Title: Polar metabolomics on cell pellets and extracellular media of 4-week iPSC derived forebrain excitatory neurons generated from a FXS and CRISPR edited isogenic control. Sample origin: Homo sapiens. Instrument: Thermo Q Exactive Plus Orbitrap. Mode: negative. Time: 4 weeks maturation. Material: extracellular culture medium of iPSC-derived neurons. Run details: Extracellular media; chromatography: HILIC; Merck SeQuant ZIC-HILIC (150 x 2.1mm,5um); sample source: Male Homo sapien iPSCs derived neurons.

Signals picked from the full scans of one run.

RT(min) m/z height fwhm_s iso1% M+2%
12.03 149.082 1.4e5 56 - -
12.03 234.100 1.4e5 7 - -
12.03 229.073 1.3e5 13 - -
12.03 268.096 1.3e5 9 - -
12.03 186.042 1.3e5 22 - -
12.03 139.014 1.2e5 49 - -
12.03 242.068 1.2e5 10 - -
12.03 195.067 1.2e5 30 - -
12.03 239.069 1.2e5 6 - -
12.03 273.111 1.1e5 14 - -
12.03 266.116 1.1e5 23 - -
12.03 256.084 1.1e5 17 - -
12.03 283.095 1.0e5 6 - -
12.03 199.098 1.0e5 20 - -
12.03 278.116 9.7e4 16 - -
12.03 235.074 9.6e4 6 - -
12.03 226.085 9.5e4 6 - -
12.03 257.080 8.7e4 45 - -
12.03 240.100 8.6e4 17 - -
12.03 260.116 8.4e4 14 - -
12.18 153.066 8.0e5 20 8 -
12.18 134.046 2.5e5 7 - -
12.22 80.010 9.7e4 59 - -
12.25 134.046 2.5e5 19 - -
12.27 140.965 1.0e5 36 - -
12.34 117.020 2.9e5 17 - -
12.34 194.057 8.4e4 25 - -
12.37 124.014 1.1e5 17 - -
12.37 158.054 9.4e4 9 - -
12.37 221.068 8.6e4 16 - -
12.42 117.019 2.7e5 4 - -
12.42 209.009 1.3e5 16 - -
12.42 107.037 1.3e5 9 - -
12.42 165.019 9.6e4 23 - -
12.46 136.039 8.9e4 36 - -
12.47 320.063 1.2e5 13 - -
12.51 313.186 6.5e5 19 - -
12.51 185.090 3.1e5 23 - -
12.51 265.057 2.2e5 21 - -
12.51 151.117 1.1e5 16 - -
12.54 203.088 1.6e5 23 - -
12.54 243.081 1.4e5 20 - -
12.54 109.003 1.1e5 29 - -
12.54 119.035 1.1e5 19 - -
12.54 155.065 1.0e5 23 - -
12.54 139.014 8.6e4 27 - -
12.54 76.987 8.4e4 17 - -
12.56 319.064 3.6e5 16 - -
12.56 287.039 8.5e4 19 - -
12.58 314.190 8.9e4 19 - -
12.59 291.056 1.2e5 22 - -
12.68 117.019 2.3e5 6 - -
12.68 158.126 1.0e5 106 - -
12.71 126.055 2.2e5 49 - -
12.73 195.905 6.1e5 16 - -
12.73 272.884 4.3e5 14 - -
12.73 114.933 2.6e5 13 - -
12.73 192.911 2.3e5 13 - -
12.73 196.903 1.5e5 13 - -
12.73 273.884 1.0e5 12 - -
12.75 117.928 5.0e5 16 - -
12.75 118.926 1.3e5 17 - -
12.75 99.925 1.2e5 19 - -
12.85 117.020 3.0e5 12 - -
12.85 143.035 1.7e5 38 - -
12.85 223.074 1.5e5 3 - -
12.85 201.089 1.3e5 13 - -
12.85 130.050 1.3e5 149 - -
12.85 97.003 1.0e5 17 - -
12.85 206.068 1.0e5 17 - -
12.85 119.043 9.2e4 25 - -
12.85 217.084 9.2e4 25 - -
12.85 146.046 9.2e4 12 - -
12.85 181.051 9.1e4 14 - -
12.85 215.068 8.6e4 27 - -
12.85 158.054 8.4e4 33 - -
12.92 134.046 2.2e5 29 - -
12.97 154.946 5.9e5 272 - -
12.97 173.957 2.1e5 123 - -
12.97 174.954 1.3e5 136 - -
12.97 213.084 1.0e5 20 - -
12.97 341.192 8.7e4 19 - -
13.02 263.125 2.7e5 23 - -
13.04 369.198 3.9e5 14 15 -
13.04 179.124 2.1e5 23 - -
13.04 293.064 1.6e5 22 - -
13.04 391.181 1.2e5 16 - -
13.04 174.101 1.1e5 20 - -
13.04 258.082 9.3e4 16 - -
13.07 253.077 1.1e5 23 - -
13.07 136.014 9.6e4 6 - -
13.09 195.086 7.5e5 23 - -
13.09 235.079 3.3e5 23 - -
13.09 301.051 1.8e5 26 4 -
13.09 156.077 1.5e5 23 - -
13.09 213.186 1.2e5 255 - -
13.09 215.010 9.2e4 81 - -
13.11 221.155 1.2e5 87 24 -
13.14 154.086 1.1e5 260 - -
13.21 117.020 2.5e5 17 - -
13.28 117.019 2.7e5 4 - -
13.28 106.048 9.9e4 22 - -
13.28 215.057 8.9e4 22 - -
13.31 185.118 9.7e4 127 - -
13.31 80.010 8.7e4 12 - -
13.40 198.078 8.4e5 6 - -
13.40 123.019 8.1e5 6 - -
13.40 150.030 8.1e5 6 - -
13.40 152.046 7.9e5 6 - -
13.40 216.089 7.7e5 6 - -
13.40 201.078 7.7e5 6 - -
13.40 117.020 7.6e5 6 - -
13.40 94.003 7.5e5 4 - -
13.40 97.039 7.3e5 6 - -
13.40 139.050 7.2e5 6 - -
13.40 173.082 7.1e5 6 - -
13.40 190.073 7.1e5 6 - -
13.40 111.055 7.0e5 6 - -
13.40 138.030 6.9e5 6 - -
13.40 184.062 6.8e5 6 - -
13.40 166.061 6.7e5 6 - -
13.40 135.055 6.7e5 6 - -
13.40 214.073 6.4e5 6 - -
13.40 108.055 6.4e5 6 - -
13.40 188.057 6.2e5 6 - -
13.40 120.019 6.1e5 6 - -
13.40 210.078 6.1e5 6 - -
13.40 176.046 6.0e5 6 - -
13.40 158.046 5.9e5 6 - -
13.40 134.071 5.8e5 6 - -
13.40 178.062 5.8e5 6 - -
13.40 174.066 5.8e5 6 - -
13.40 191.057 5.7e5 6 - -
13.40 96.008 5.4e5 6 - -
13.40 205.073 5.3e5 6 - -
13.40 179.057 5.3e5 6 - -
13.40 204.089 5.3e5 6 - -
13.40 147.030 5.3e5 6 - -
13.40 161.082 5.2e5 6 - -
13.40 113.034 5.1e5 6 - -
13.40 140.046 5.0e5 6 - -
13.40 193.072 5.0e5 6 - -
13.40 135.030 4.9e5 6 - -
13.40 200.094 4.9e5 6 - -
13.40 151.050 4.7e5 6 - -
13.40 135.067 4.6e5 6 - -
13.40 114.018 4.6e5 6 - -
13.40 89.013 4.6e5 6 - -
13.40 213.089 4.6e5 6 - -
13.40 200.057 4.6e5 6 - -
13.40 160.062 4.6e5 6 - -
13.40 159.030 4.5e5 6 - -
13.40 110.024 4.5e5 6 - -
13.40 185.083 4.5e5 6 - -
13.40 158.035 4.4e5 6 - -
13.40 164.082 4.4e5 6 - -
13.40 203.057 4.3e5 6 - -
13.40 149.035 4.3e5 6 - -
13.40 196.062 4.2e5 6 - -
13.40 183.067 4.2e5 6 - -
13.40 135.019 4.1e5 6 - -
13.40 165.077 4.1e5 6 - -
13.40 191.093 3.9e5 6 - -
13.40 241.084 3.9e5 4 - -
13.40 142.040 3.9e5 6 - -
13.40 174.078 3.8e5 6 - -
13.40 169.051 3.8e5 6 - -
13.40 165.041 3.8e5 6 - -
13.40 127.050 3.8e5 6 - -
13.40 177.041 3.8e5 6 - -
13.40 199.062 3.8e5 6 - -
13.40 162.030 3.8e5 6 - -
13.40 212.094 3.7e5 6 - -
13.40 176.057 3.7e5 6 - -
13.40 162.078 3.6e5 6 - -
13.40 151.062 3.6e5 6 - -
13.40 137.046 3.5e5 6 - -
13.40 255.100 3.5e5 4 - -
13.40 226.073 3.4e5 4 - -
13.40 190.062 3.4e5 6 - -
13.40 156.056 3.4e5 6 - -
13.40 203.093 3.3e5 6 - -
13.40 115.014 3.3e5 6 - -
13.40 232.084 3.3e5 4 - -
13.40 98.035 3.3e5 6 - -
13.40 218.068 3.2e5 6 - -
13.40 211.073 3.2e5 6 - -
13.40 180.077 3.2e5 6 - -
13.40 219.088 3.1e5 6 - -
13.40 185.046 3.1e5 6 - -
13.40 143.035 3.1e5 6 - -
13.40 242.105 3.1e5 4 - -
13.40 182.056 3.0e5 6 - -
13.40 158.071 2.9e5 6 - -
13.40 217.073 2.9e5 6 - -
13.40 230.068 2.9e5 4 - -
13.40 153.030 2.9e5 6 - -
13.40 172.051 2.9e5 6 - -
13.40 237.089 2.8e5 4 - -
13.40 199.073 2.7e5 6 - -
